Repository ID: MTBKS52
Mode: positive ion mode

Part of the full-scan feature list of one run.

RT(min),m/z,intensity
3.62,561.110,6.1e0
3.63,112.950,9.2e0
3.65,111.982,1.8e1
3.66,114.968,1.1e1
3.66,117.931,6.2e0
3.67,186.960,3.4e1
3.67,117.938,7.1e0
3.67,126.952,6.2e0
3.69,444.203,2.4e1
3.70,141.960,4.0e1
3.70,236.939,7.1e0
3.71,177.058,5.0e1
3.71,111.021,2.7e1
3.72,130.009,1.2e1
3.74,110.018,1.4e1
3.74,727.228,1.1e1
3.75,102.012,1.4e1
3.75,171.994,1.2e1
3.75,115.964,1.2e1
3.76,154.998,7.1e0
3.77,158.001,2.8e1
3.80,682.075,1.9e1
3.80,100.507,8.1e0
3.81,338.549,3.8e1
3.81,1216.203,3.5e1
3.81,609.095,3.0e1
3.81,318.032,2.4e1
3.81,676.077,1.7e1
3.81,924.643,1.4e1
3.82,925.133,1.9e1
3.82,1164.279,1.0e1
3.83,603.132,5.1e1
3.83,680.067,4.7e1
3.83,681.064,4.4e1
3.83,609.102,2.8e1
3.83,114.969,1.0e1
3.84,339.547,1.5e1
3.84,112.960,1.0e1
3.85,727.212,1.9e1
3.85,156.963,6.1e0
